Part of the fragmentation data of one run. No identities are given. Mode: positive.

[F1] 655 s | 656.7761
strong (>30%): 117.0883 175.1268 233.1696 361.2111 380.2373 389.2398 395.2401 409.2579 419.2520 424.2612 447.2787 453.2770 477.2915 482.3015 505.3194 535.3302 563.3604 593.3693 621.3995 651.4118 653.4188 653.7562

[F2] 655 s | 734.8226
strong (>30%): 99.0779 117.0876 157.1180 175.1279 731.4642 731.8003 732.1394
medium (5-30%): 87.0412 89.0573 115.0726 133.0828 177.1078 410.2485 424.2604 433.2635 449.2556 477.2902 623.3790 637.3914 709.4456 731.1310 732.4681

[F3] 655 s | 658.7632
strong (>30%): 658.7620
medium (5-30%): 117.0870 389.2428 424.2577 447.2796 453.2802 482.3005 505.3213 621.3978 651.4080
weak (<5%): 157.1188 175.1283 361.2101 366.2238 380.2364 395.2387 419.2487 438.2750 477.2897 535.3284 563.3576 593.3721

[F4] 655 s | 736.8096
strong (>30%): 736.8098
medium (5-30%): 117.0880 157.1175
weak (<5%): 87.0422 99.0773 133.0826 175.1296 389.2407 419.2480 424.2601 432.2596 439.2664 446.2721 447.2803 461.2754 475.2937 504.3131 526.3288 665.4219 687.4415 709.4445 723.4611

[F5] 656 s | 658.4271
strong (>30%): 658.4265
weak (<5%): 117.0873 175.1293 361.2097 366.2206 380.2350 389.2399 395.2411 409.2549 419.2487 424.2619 438.2737 447.2789 453.2791 477.2877 482.2993 505.3195 535.3263 563.3572 593.3688 621.3997 651.4077

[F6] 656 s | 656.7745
strong (>30%): 117.0875 157.1182 175.1282 313.1885 361.2074 389.2386 395.2393 409.2541 419.2493 424.2610 438.2742 447.2797 453.2796 477.2914 482.2998 505.3197 511.3215 535.3281 563.3574 593.3690 621.3948 651.4077

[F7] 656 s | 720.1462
strong (>30%): 175.1281 716.7921 717.1265 717.4608
medium (5-30%): 99.0776 117.0880 157.1178 233.1671 361.2058 388.2325 405.2390 417.2520 419.2505 446.2709 453.2851 475.2869 477.2883 535.3304 673.1028 695.4341 709.4499 717.7955

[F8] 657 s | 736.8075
strong (>30%): 736.8082
medium (5-30%): 117.0875
weak (<5%): 99.0779 115.0718 133.0820 157.1190 175.1287 177.1068 389.2398 396.2345 409.2524 425.2495 431.2668 447.2797 454.2720 461.2788 475.2940 505.3176 519.3248 563.3564 621.3995 679.4351

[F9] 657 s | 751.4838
strong (>30%): 751.4837
medium (5-30%): 99.0776 115.0708 117.0876 157.1174 389.2367 447.2730 505.3121 563.3503 621.3935 679.4352 737.4748
weak (<5%): 144.0730 157.0983 175.1283 409.2566 476.2853 483.2927 491.3050 512.3101 581.3360 680.4428

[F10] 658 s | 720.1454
strong (>30%): 87.0419 99.0782 117.0869 157.1183 175.1283 405.2333 447.2759 477.2892 505.3200 621.3983 716.7889 717.1247 717.4585 717.7966
medium (5-30%): 89.0567 389.2393 417.2516 424.2601 475.2902 482.3009 637.3925 651.4058

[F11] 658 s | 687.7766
strong (>30%): 687.7755
medium (5-30%): 175.1279 686.1779
weak (<5%): 99.0773 117.0877 190.8988 380.2346 389.2381 391.2202 409.2571 439.2649 447.2787 467.2932 468.2840 505.3182 507.2962 526.3215 563.3548 621.4014 679.4366 681.4193 685.9303

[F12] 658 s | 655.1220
strong (>30%): 117.0872 157.1174 175.1275 361.2092 389.2394 395.2405 409.2552 419.2488 424.2580 438.2748 447.2786 453.2781 467.2967 477.2890 482.2951 505.3202 511.3170 535.3279 563.3578 593.3685 621.3967 651.4077

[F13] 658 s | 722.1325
strong (>30%): 722.1323
medium (5-30%): 117.0876 157.1173
weak (<5%): 99.0774 115.0708 133.0811 175.1272 389.2386 395.2394 409.2545 438.2740 439.2639 447.2751 475.2894 477.2896 490.2952 496.3156 505.3172 535.3268 563.3555 621.3985 679.4415

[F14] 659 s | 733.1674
strong (>30%): 99.0771 117.0875 133.0821 157.1186 175.1275 233.1675 389.2366 409.2531 438.2708 447.2778 454.2684 505.3187 563.3575 679.4353 730.7916 731.1279 731.4634
medium (5-30%): 115.0723 433.2591 483.2876 512.3034 621.4001

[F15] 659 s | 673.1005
strong (>30%): 673.1007
weak (<5%): 117.0878 175.1280 313.1907 347.1937 380.2374 388.2321 389.2373 405.2330 409.2579 417.2528 438.2729 446.2731 447.2784 467.2929 475.2894 504.3133 505.3137 521.3136 563.3544 621.3997 637.3900

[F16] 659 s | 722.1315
strong (>30%): 722.1317
medium (5-30%): 505.3175
weak (<5%): 99.0765 115.0716 117.0871 157.1180 175.1282 233.1669 380.2372 389.2356 403.2362 409.2545 433.2588 438.2726 447.2786 461.2736 468.2849 490.2969 491.3050 548.3353 621.3957 679.4388

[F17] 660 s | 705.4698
strong (>30%): 702.1174 702.4474 702.7867 703.1158
medium (5-30%): 99.0783 115.0714 117.0864 133.0824 157.1174 175.1277 395.2343 405.2312 419.2429 424.2566 433.2631 446.2715 447.2794 453.2772 477.2870 535.3295 563.3633 651.4077

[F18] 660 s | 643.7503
strong (>30%): 643.7504
medium (5-30%): 447.2789
weak (<5%): 117.0862 157.1188 175.1283 186.1193 373.2236 375.2233 389.2396 402.2471 433.2621 438.2735 460.2854 467.2977 489.3068 491.3057 496.3185 505.3188 549.3417 563.3547 607.3842 621.3965

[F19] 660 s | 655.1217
strong (>30%): 117.0869 175.1273 233.1674 313.1886 361.2057 389.2386 395.2383 419.2487 424.2589 433.2612 438.2737 447.2793 453.2796 453.7843 477.2873 505.3199 511.3163 535.3256 563.3604 593.3693 621.3960 651.4081

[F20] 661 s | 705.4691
strong (>30%): 117.0868 157.1161 175.1276 447.2773 702.1143 702.4510 702.7833 703.1182
medium (5-30%): 99.0764 115.0724 233.1669 419.2457 424.2603 433.2609 439.2657 453.2780 468.2831 477.2883 505.3173 535.3286 563.3551 621.3990

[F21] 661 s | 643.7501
strong (>30%): 643.7499
weak (<5%): 99.0773 117.0873 157.1162 175.1264 313.1888 373.2252 375.2228 389.2383 402.2471 409.2531 431.2669 433.2604 447.2774 460.2899 489.3039 491.3040 505.3174 549.3422 563.3581 607.3787 621.3970

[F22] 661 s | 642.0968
strong (>30%): 117.0873 175.1275 233.1677 373.2292 375.2231 389.2388 402.2445 409.2536 433.2627 438.2710 447.2759 460.2877 467.2960 491.3008 496.3144 505.3171 549.3419 563.3582 564.3581 607.3799 621.3973 639.0723

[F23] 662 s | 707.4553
strong (>30%): 707.4550
medium (5-30%): 117.0868
weak (<5%): 99.0769 115.0722 157.1165 175.1278 313.1895 389.2391 395.2360 405.2338 409.2521 410.2454 424.2588 431.2637 439.2648 447.2819 449.2589 468.2819 477.2867 505.3201 621.3985 681.4157

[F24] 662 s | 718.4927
strong (>30%): 99.0773 117.0874 157.1188 175.1277 233.1669 374.2166 389.2391 432.2579 435.2453 447.2786 461.2775 490.2965 505.3156 519.3178 548.3340 563.3545 621.3972 667.4047 679.4376 716.1140 716.4508 716.7885

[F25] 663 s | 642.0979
strong (>30%): 99.0774 117.0871 157.1177 175.1258 233.1685 373.2274 375.2214 389.2373 402.2478 409.2533 431.2656 433.2622 447.2768 460.2848 467.2923 489.3059 491.3017 505.3161 549.3398 563.3573 607.3790 621.3946

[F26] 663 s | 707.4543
strong (>30%): 707.4550
medium (5-30%): 117.0869 447.2760 505.3179
weak (<5%): 87.0405 99.0768 157.1172 175.1281 233.1662 313.1896 389.2366 402.2450 410.2419 439.2643 446.2702 468.2832 475.2877 497.3038 526.3218 563.3550 621.3941 679.4318

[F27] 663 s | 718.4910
strong (>30%): 117.0870 133.0824 151.0811 157.1172 175.1277 389.2369 409.2520 432.2607 438.2733 447.2765 461.2735 467.2941 490.2940 505.3181 548.3399 563.3566 609.3603 621.3960 679.4380 716.1234 716.4501 716.7864

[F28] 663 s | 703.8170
strong (>30%): 115.0714 117.0877 157.1171 175.1278 233.1677 380.2333 389.2402 410.2409 438.2730 439.2638 447.2778 468.2823 497.3053 505.3162 526.3228 563.3530 621.4031 665.4229 679.4382 681.4200 695.4322 702.1157

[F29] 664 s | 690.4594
strong (>30%): 117.0862 687.4382 687.7736 688.1085 688.4419
medium (5-30%): 99.0778 115.0712 157.1160 175.1271 388.2324 389.2380 417.2500 433.2630 446.2687 447.2782 467.2957 475.2908 504.3108 505.3180 563.3549 607.3848 679.4324

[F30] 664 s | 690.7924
strong (>30%): 117.0870 447.2763 687.4402 687.7725 688.1066 688.4413
medium (5-30%): 99.0764 175.1268 389.2357 405.2299 417.2526 446.2718 463.2704 475.2881 504.3064 505.3121 563.3569 593.3701 621.3970 651.4085 665.4233 679.4349

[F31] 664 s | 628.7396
strong (>30%): 628.7377
medium (5-30%): 389.2373 409.2528 438.2726 447.2769 505.3171 563.3553 621.3950
weak (<5%): 117.0871 157.1170 175.1270 233.1673 313.1883 331.1984 371.2269 380.2343 409.7532 467.2961 467.7971 496.3122 506.3181 622.3964

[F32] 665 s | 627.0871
strong (>30%): 117.0864 175.1266 186.1171 313.1873 351.2124 380.2340 389.2359 409.2521 438.2734 447.2773 467.2933 496.3117 505.3169 525.3269 563.3544 621.3942 624.0646 624.3985 624.7306
medium (5-30%): 157.1004 622.3972 625.0740

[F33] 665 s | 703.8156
strong (>30%): 99.0766 117.0867 157.1166 175.1267 186.1185 233.1670 380.2325 381.2231 389.2368 410.2442 439.2621 447.2755 449.2559 468.2811 497.3018 505.3188 563.3558 565.3371 621.3956 679.4329 681.4196 702.1123

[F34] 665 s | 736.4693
strong (>30%): 736.4697
medium (5-30%): 117.0862 175.1269 447.2778
weak (<5%): 99.0765 173.0927 367.2091 389.2355 409.2550 421.2242 454.2703 454.7698 467.2910 505.3133 563.3557 621.3972 653.3884 677.4397 679.4305 692.4483 706.7823 707.1171

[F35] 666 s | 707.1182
strong (>30%): 707.1182
weak (<5%): 99.0764 117.0872 175.1264 380.2313 381.2235 389.2366 391.2137 409.2539 410.2408 438.2688 439.2617 447.2749 449.2562 468.2809 497.3028 505.3151 555.3426 563.3541 621.3929 679.4351 681.4139

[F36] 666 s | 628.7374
strong (>30%): 628.7360
medium (5-30%): 389.2355 447.2755 505.3139 563.3572 621.3940
weak (<5%): 117.0864 175.1256 186.1169 233.1666 313.1871 331.1955 371.2251 380.2311 409.2495 438.2706 438.7739 448.2790 467.2942 496.3114 525.3298 622.3967

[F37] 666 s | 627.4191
strong (>30%): 117.0859 175.1259 331.1961 371.2245 380.2332 389.2380 409.2532 438.2741 447.2764 467.2912 496.3131 505.3163 563.3544 621.3966
medium (5-30%): 115.0709 157.0963 233.1647 351.2098 438.7756 467.7976 506.3187 622.3957

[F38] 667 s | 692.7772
strong (>30%): 692.7767
medium (5-30%): 447.2746
weak (<5%): 117.0862 175.1261 380.2325 388.2266 389.2360 405.2296 409.2487 417.2473 424.2594 446.2668 463.2679 467.2902 475.2881 504.3071 505.3139 533.3262 563.3546 621.3893 637.3875 679.4340

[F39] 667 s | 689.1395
strong (>30%): 117.0866 175.1258 233.1658 388.2275 389.2335 405.2296 409.2510 417.2495 438.2708 446.2675 447.2752 475.2862 504.3082 505.3124 521.3092 533.3260 563.3526 579.3411 621.3942 637.3875 679.4323 687.4377

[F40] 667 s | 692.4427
strong (>30%): 692.4417
weak (<5%): 99.0768 117.0865 175.1263 313.1862 380.2294 388.2272 389.2368 405.2311 409.2502 417.2469 446.2711 447.2759 463.2697 475.2889 504.3080 505.3114 533.3273 563.3529 621.3926 637.3901 679.4348

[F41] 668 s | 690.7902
strong (>30%): 99.0761 115.0715 117.0865 157.1157 175.1271 233.1661 380.2332 388.2279 389.2347 409.2513 417.2470 438.2718 446.2662 447.2754 463.2695 475.2857 504.3087 505.3134 563.3556 621.3934 637.3889 679.4315

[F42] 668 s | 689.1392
strong (>30%): 99.0768 117.0861 133.0800 157.1167 175.1265 233.1658 331.1976 388.2290 389.2348 409.2527 417.2492 446.2690 447.2745 463.2681 475.2870 504.3094 505.3153 563.3547 579.3496 621.3931 637.3856 679.4348

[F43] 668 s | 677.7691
strong (>30%): 677.7675
weak (<5%): 117.0867 175.1257 389.2352 395.2338 409.2480 419.2460 424.2560 438.2703 447.2741 453.2758 477.2843 482.2993 505.3125 535.3229 563.3530 593.3607 621.3937 651.4052 674.9243 675.1689 675.4238

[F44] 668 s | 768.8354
strong (>30%): 87.0414 99.0765 117.0859 133.0802 157.1170 175.1272 447.2723 475.2880 477.2805 721.7863 744.8174 765.4826 765.8139 766.1510
medium (5-30%): 115.0716 549.3401 563.3472 577.3489 637.3863 721.4608 739.4543 765.1407

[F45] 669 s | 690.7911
strong (>30%): 99.0765 117.0859 157.1163 175.1266 380.2334 388.2289 389.2363 405.2299 409.2530 417.2504 438.2739 446.2693 447.2765 463.2708 475.2908 504.3100 505.3161 563.3542 579.3516 621.3937 637.3871 679.4356

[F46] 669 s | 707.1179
strong (>30%): 707.1182
weak (<5%): 99.0766 117.0868 175.1264 380.2301 381.2248 389.2334 391.2152 409.2517 410.2419 438.2708 439.2616 447.2718 467.2897 468.2793 497.3013 505.3132 507.2939 563.3541 621.3923 679.4321 681.4127

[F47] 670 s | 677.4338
strong (>30%): 677.4333
medium (5-30%): 117.0868
weak (<5%): 115.0711 175.1252 380.2314 389.2354 395.2390 409.2534 419.2448 424.2574 447.2763 453.2743 477.2831 482.2980 505.3128 535.3242 540.3368 563.3506 593.3649 621.3922 675.1717 675.4174

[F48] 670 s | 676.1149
strong (>30%): 99.0774 117.0862 175.1263 361.2061 389.2342 395.2360 409.2470 419.2454 424.2526 447.2762 453.2743 467.2899 477.2843 482.2945 505.3177 535.3245 563.3505 593.3614 621.3950 651.4010 673.0951 673.4230

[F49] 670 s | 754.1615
strong (>30%): 117.0863 175.1258 750.8096 751.1415 751.4748
medium (5-30%): 99.0764 115.0698 133.0810 157.1179 405.2300 431.2609 439.2573 453.2767 468.2766 497.3039 563.3564 579.3501 707.1159 723.4550 739.4541 750.4667 751.8027

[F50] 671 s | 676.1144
strong (>30%): 99.0761 115.0711 117.0867 175.1265 380.2321 389.2356 395.2357 409.2503 419.2460 424.2550 447.2738 453.2769 467.2884 477.2836 482.2930 505.3145 563.3571 593.3632 621.3942 651.3992 672.7608 673.0936

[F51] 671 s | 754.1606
strong (>30%): 87.0411 99.0774 117.0863 133.0801 157.1163 175.1261 233.1666 361.2046 395.2380 417.2455 424.2586 446.2718 461.2739 491.2993 621.3926 665.4133 681.4160 706.7827 750.8068 751.1447 751.4724 752.1442

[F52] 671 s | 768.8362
strong (>30%): 87.0400 99.0758 115.0697 117.0867 133.0810 157.1158 175.1254 195.1040 233.1659 349.1698 389.2244 409.2448 447.2677 505.3004 563.3459 679.4282 737.4702 755.4460 765.4818 765.8075 766.1512
medium (5-30%): 723.4464

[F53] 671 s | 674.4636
strong (>30%): 99.0756 115.0701 117.0859 175.1266 361.2061 389.2361 395.2368 409.2517 419.2439 424.2561 438.2731 447.2743 453.2766 467.2888 477.2845 482.2949 505.3150 535.3201 593.3608 621.3913 651.4012 672.7607

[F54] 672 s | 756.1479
strong (>30%): 756.1477
medium (5-30%): 706.7843
weak (<5%): 87.0405 99.0763 115.0710 117.0862 157.1169 175.1263 388.2276 439.2623 447.2730 467.2897 468.2812 475.2867 489.3030 491.3009 497.3074 505.3119 533.3258 707.1169 707.4518 754.4728

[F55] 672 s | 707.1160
strong (>30%): 707.1157
medium (5-30%): 447.2721
weak (<5%): 99.0765 117.0866 175.1241 233.1665 381.2225 389.2309 409.2490 410.2440 438.2715 439.2592 449.2573 467.2894 468.2809 497.3030 497.7999 505.3108 526.3200 563.3517 621.3920 679.4296

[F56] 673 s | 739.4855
strong (>30%): 117.0871 736.1323 736.4645 736.7980 737.1329 737.4702
medium (5-30%): 87.0407 157.1164 175.1264 233.1649 409.2490 424.2528 438.2721 447.2754 467.2902 475.2913 482.2982 563.3527 692.1102 692.4418 692.7791 709.4435

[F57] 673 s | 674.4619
strong (>30%): 117.0864 175.1264 361.2032 380.2328 389.2345 395.2350 409.2501 419.2437 424.2580 438.2713 447.2743 453.2730 467.2885 477.2827 482.2963 505.3127 511.3139 535.3225 563.3510 593.3613 621.3906 651.3967

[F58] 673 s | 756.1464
strong (>30%): 756.1459
medium (5-30%): 117.0872
weak (<5%): 87.0403 99.0763 133.0795 157.1177 175.1268 233.1646 389.2348 433.2607 447.2747 454.2668 460.2806 482.2941 483.2868 491.2953 518.3169 541.3232 621.3939 707.1165 737.4719 753.4623

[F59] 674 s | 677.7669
strong (>30%): 677.7665
weak (<5%): 99.0761 117.0855 175.1270 366.2157 389.2337 395.2356 409.2540 419.2454 424.2570 438.2703 447.2756 453.2765 477.2844 482.2953 505.3152 511.3158 535.3208 563.3525 593.3633 621.3909 651.4011

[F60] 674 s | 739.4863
strong (>30%): 99.0758 117.0867 157.1165 175.1261 438.2663 563.3488 692.1057 736.1332 736.4662 736.8027 737.1443 737.4719
medium (5-30%): 115.0696 233.1667 395.2367 417.2448 446.2707 447.2742 505.3163 621.3942 651.4022 679.4272

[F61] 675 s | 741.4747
strong (>30%): 741.4727
medium (5-30%): 117.0872 175.1275 389.2336 438.2693
weak (<5%): 99.0757 186.1176 380.2303 395.2348 409.2481 424.2559 447.2725 467.2889 496.3077 505.3139 525.3320 525.8334 533.3312 621.3991 679.4312 692.1083 692.4412

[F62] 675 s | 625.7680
strong (>30%): 117.0862 175.1266 313.1862 380.2321 389.2349 409.2508 438.2720 447.2762 467.2911 496.3120 505.3131 563.3529 621.3931 623.0061
medium (5-30%): 331.1944 351.2104 380.7343 409.7554 467.7889 506.3144 622.0046 622.3970

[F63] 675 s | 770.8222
strong (>30%): 770.8237
medium (5-30%): 117.0866 175.1254 389.2293 418.2352 447.2661 505.3082 563.3472 621.3856 679.4261
weak (<5%): 99.0767 115.0704 133.0815 157.1160 349.1681 438.2727 454.2694 467.2986 476.7823 592.3599 692.4347 737.4686

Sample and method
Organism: Rattus norvegicus
Acquired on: impact
Material: cecal content
Method: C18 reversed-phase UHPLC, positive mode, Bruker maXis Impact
